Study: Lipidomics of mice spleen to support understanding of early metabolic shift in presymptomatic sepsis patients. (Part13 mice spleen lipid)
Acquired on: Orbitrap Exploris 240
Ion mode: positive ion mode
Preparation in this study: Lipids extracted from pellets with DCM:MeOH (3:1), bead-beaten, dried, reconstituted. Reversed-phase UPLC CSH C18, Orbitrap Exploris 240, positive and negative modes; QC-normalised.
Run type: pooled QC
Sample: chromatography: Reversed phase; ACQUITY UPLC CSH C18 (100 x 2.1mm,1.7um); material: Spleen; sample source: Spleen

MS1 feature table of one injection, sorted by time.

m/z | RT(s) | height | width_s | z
301.237 | 200 | 1.8e5 | 3 | -
593.158 | 201 | 3.3e5 | 5 | 1
429.293 | 201 | 2.0e5 | 5 | 1
483.377 | 202 | 2.1e5 | 4 | 2
948.719 | 202 | 1.9e5 | 4 | 1
588.447 | 202 | 6.0e5 | 3 | 1
593.403 | 202 | 3.9e5 | 3 | 1
644.512 | 202 | 3.2e5 | 3 | 1
674.288 | 204 | 3.4e5 | 3 | 1
747.377 | 204 | 2.0e5 | 3 | -
452.446 | 204 | 9.9e5 | 4 | 1
340.285 | 206 | 3.5e5 | 4 | 2
679.562 | 206 | 2.1e5 | 4 | 1
297.082 | 206 | 7.8e5 | 4 | -
355.070 | 206 | 5.6e5 | 4 | 1
299.062 | 206 | 4.1e5 | 5 | -
552.462 | 206 | 2.3e5 | 4 | 1
633.147 | 206 | 2.1e5 | 4 | -
479.373 | 206 | 1.9e5 | 5 | 1
461.151 | 206 | 1.8e5 | 4 | -
298.082 | 206 | 1.8e5 | 4 | -
656.226 | 207 | 9.5e5 | 3 | 1
593.158 | 207 | 7.2e5 | 4 | 1
431.068 | 207 | 6.1e5 | 4 | 1
759.566 | 207 | 3.5e5 | 4 | 1
670.242 | 207 | 2.9e5 | 5 | 1
684.257 | 207 | 2.6e5 | 4 | 1
649.124 | 207 | 2.4e5 | 4 | -
611.167 | 207 | 2.3e5 | 3 | -
860.667 | 207 | 2.1e5 | 4 | 1
429.089 | 207 | 1.9e5 | 4 | -
650.125 | 207 | 1.8e5 | 3 | -
538.145 | 208 | 1.5e6 | 4 | 1
658.203 | 208 | 1.1e6 | 3 | 1
595.134 | 208 | 6.5e5 | 3 | 1
521.118 | 208 | 6.2e5 | 3 | 1
672.219 | 208 | 4.8e5 | 3 | 1
635.128 | 208 | 4.4e5 | 3 | 1
800.532 | 208 | 1.9e5 | 3 | 1
744.468 | 208 | 1.7e5 | 3 | 1
694.400 | 208 | 4.4e5 | 3 | 1
651.101 | 208 | 4.0e5 | 3 | 1
756.506 | 208 | 3.0e5 | 4 | 1
674.287 | 209 | 3.9e5 | 5 | 1
812.567 | 209 | 2.7e5 | 4 | 1
747.377 | 209 | 2.4e5 | 5 | 1
512.468 | 211 | 5.9e5 | 5 | 1
485.318 | 211 | 2.2e5 | 4 | 1
558.406 | 212 | 5.1e5 | 4 | 1
772.615 | 213 | 1.9e5 | 3 | 1
473.318 | 214 | 1.6e6 | 4 | 1
518.376 | 214 | 5.0e5 | 4 | 1
532.392 | 214 | 2.9e5 | 4 | 1
589.346 | 214 | 2.8e5 | 7 | -
584.452 | 214 | 7.7e5 | 4 | 1
223.064 | 214 | 5.0e5 | 5 | -
503.108 | 214 | 3.6e5 | 4 | -
526.431 | 214 | 2.7e5 | 44 | -
301.058 | 214 | 1.9e5 | 4 | -
299.062 | 215 | 9.3e5 | 4 | -
580.192 | 215 | 5.9e5 | 4 | 1
559.074 | 215 | 4.5e5 | 3 | 1
281.052 | 215 | 2.6e5 | 5 | -
504.108 | 215 | 2.1e5 | 3 | -
300.061 | 215 | 2.0e5 | 4 | -
225.043 | 215 | 1.8e5 | 4 | -
355.070 | 217 | 4.9e5 | 4 | 1
478.178 | 218 | 4.9e5 | 3 | 1
312.326 | 219 | 9.2e5 | 4 | 1
694.417 | 219 | 2.9e5 | 4 | 1
562.402 | 220 | 1.4e6 | 3 | 1
489.313 | 220 | 5.2e5 | 3 | 1
534.371 | 220 | 3.7e5 | 3 | 1
214.918 | 220 | 1.9e5 | 31 | -
560.423 | 222 | 1.3e6 | 4 | 1
497.258 | 222 | 1.0e6 | 4 | 1
546.407 | 222 | 9.0e5 | 4 | 1
403.240 | 222 | 5.3e5 | 3 | -
503.344 | 222 | 2.8e5 | 3 | -
490.344 | 222 | 2.7e5 | 3 | -
517.355 | 222 | 2.6e5 | 3 | -
452.395 | 222 | 2.1e5 | 43 | -
810.528 | 222 | 1.7e5 | 3 | -
225.043 | 224 | 1.5e6 | 4 | -
716.229 | 225 | 1.7e6 | 4 | 1
359.028 | 225 | 1.2e6 | 5 | -
464.131 | 225 | 8.9e5 | 5 | -
465.129 | 225 | 8.3e5 | 5 | -
519.139 | 225 | 6.4e5 | 7 | -
729.224 | 226 | 1.8e6 | 4 | -
463.131 | 226 | 1.8e6 | 5 | -
227.452 | 226 | 1.1e6 | 4 | -
743.239 | 226 | 9.5e5 | 5 | -
747.221 | 226 | 7.7e5 | 6 | -
629.196 | 227 | 1.9e6 | 6 | 1
656.226 | 228 | 1.3e6 | 4 | -
633.151 | 228 | 9.1e5 | 5 | 1
521.117 | 228 | 7.1e5 | 3 | -
670.241 | 228 | 5.8e5 | 4 | 1
658.226 | 228 | 5.7e5 | 3 | -
288.922 | 228 | 3.2e5 | 56 | -
300.145 | 229 | 3.3e5 | 57 | -
759.569 | 230 | 2.4e5 | 7 | -
544.391 | 230 | 5.7e5 | 5 | 1
375.283 | 230 | 1.8e5 | 3 | -
499.334 | 231 | 1.4e6 | 5 | 1
558.406 | 231 | 2.4e5 | 5 | -
798.562 | 231 | 2.0e5 | 5 | -
354.409 | 232 | 1.6e6 | 5 | 1
389.397 | 232 | 2.9e5 | 56 | -
566.442 | 232 | 1.8e5 | 4 | 1
419.350 | 232 | 2.4e5 | 6 | 1
675.677 | 235 | 6.5e5 | 3 | 1
860.544 | 236 | 1.0e6 | 4 | 1
560.423 | 236 | 5.3e5 | 4 | 1
360.324 | 236 | 3.4e5 | 3 | 1
487.334 | 236 | 3.3e5 | 4 | 1
688.162 | 238 | 1.9e6 | 5 | 1
744.224 | 238 | 1.7e5 | 4 | 1
886.559 | 241 | 2.8e5 | 4 | 1
371.240 | 242 | 4.2e5 | 5 | 1
236.168 | 242 | 2.1e5 | 5 | -
593.157 | 242 | 1.8e5 | 5 | 1
439.274 | 242 | 1.8e5 | 5 | -
586.439 | 242 | 1.8e6 | 5 | 1
513.349 | 242 | 1.3e6 | 4 | 1
822.147 | 242 | 4.4e5 | 4 | 1
210.110 | 242 | 2.0e5 | 3 | -
669.155 | 243 | 6.8e5 | 4 | 1
732.223 | 243 | 6.3e5 | 5 | 1
760.255 | 243 | 4.9e5 | 4 | 1
706.192 | 243 | 4.2e5 | 3 | 1
558.405 | 243 | 3.4e5 | 4 | 1
841.499 | 243 | 2.4e5 | 5 | 1
836.544 | 243 | 1.5e6 | 9 | 1
572.421 | 243 | 3.5e5 | 5 | 1
709.148 | 243 | 2.7e5 | 5 | 1
746.238 | 243 | 2.7e5 | 4 | 1
819.517 | 243 | 2.6e5 | 9 | 1
499.334 | 243 | 1.7e5 | 5 | 1
538.182 | 244 | 2.1e5 | 5 | 1
398.399 | 245 | 5.6e5 | 5 | 1
852.230 | 245 | 2.6e5 | 5 | 1
460.363 | 245 | 2.6e5 | 5 | 1
297.279 | 247 | 3.1e5 | 5 | 1
505.086 | 247 | 2.7e5 | 4 | 1
707.169 | 247 | 2.2e5 | 4 | 1
723.143 | 247 | 2.1e5 | 5 | 1
685.186 | 247 | 1.9e5 | 4 | -
312.326 | 247 | 6.6e5 | 4 | 1
595.137 | 247 | 6.4e5 | 4 | 1
730.245 | 247 | 5.1e5 | 6 | 1
706.211 | 247 | 3.3e5 | 5 | 1
438.503 | 249 | 2.1e5 | 4 | 1
638.271 | 249 | 3.8e5 | 4 | 1
503.107 | 249 | 3.4e5 | 4 | 1
299.062 | 249 | 2.8e5 | 5 | 1
438.379 | 249 | 2.0e5 | 54 | 1
617.152 | 249 | 2.0e5 | 4 | 1
203.086 | 250 | 2.1e5 | 5 | -
1006.767 | 251 | 1.0e6 | 4 | 1
336.260 | 251 | 4.0e5 | 5 | 3
656.226 | 251 | 2.7e5 | 5 | 1
955.570 | 251 | 2.1e5 | 3 | 1
822.147 | 251 | 3.1e5 | 4 | 1
934.639 | 251 | 2.0e5 | 4 | 1
642.211 | 252 | 3.9e5 | 5 | 1
629.377 | 252 | 2.1e5 | 5 | -
431.309 | 253 | 2.5e5 | 6 | 1
586.439 | 253 | 2.4e5 | 5 | 1
862.560 | 253 | 2.2e5 | 5 | 1
538.447 | 253 | 2.1e5 | 4 | 1
730.245 | 255 | 4.5e5 | 5 | 1
758.276 | 255 | 3.5e5 | 5 | 1
667.177 | 255 | 3.0e5 | 5 | 1
686.187 | 255 | 2.1e5 | 4 | -
685.186 | 256 | 2.9e5 | 4 | -
687.185 | 256 | 1.8e5 | 4 | 1
812.544 | 257 | 1.8e6 | 5 | 1
795.517 | 257 | 4.2e5 | 5 | 1
817.499 | 257 | 2.4e5 | 5 | 1
886.560 | 260 | 2.6e5 | 5 | 1
862.559 | 260 | 1.8e5 | 5 | -
856.512 | 261 | 3.2e5 | 5 | 1
670.468 | 261 | 1.3e6 | 4 | 1
822.147 | 261 | 4.5e5 | 5 | 1
698.499 | 261 | 4.0e5 | 5 | 1
712.516 | 261 | 2.8e5 | 4 | 1
653.442 | 261 | 2.1e5 | 4 | 1
838.559 | 262 | 3.8e5 | 5 | 1
574.439 | 262 | 3.3e5 | 4 | 1
501.350 | 262 | 1.7e5 | 4 | 1
790.212 | 263 | 1.5e6 | 5 | 1
728.143 | 263 | 2.0e5 | 6 | 1
818.241 | 263 | 1.9e5 | 7 | 1
503.887 | 264 | 1.0e6 | 5 | 2
804.227 | 264 | 4.4e5 | 6 | 1
783.110 | 264 | 4.4e5 | 6 | -
784.111 | 264 | 3.6e5 | 5 | -
785.108 | 264 | 3.0e5 | 6 | 1
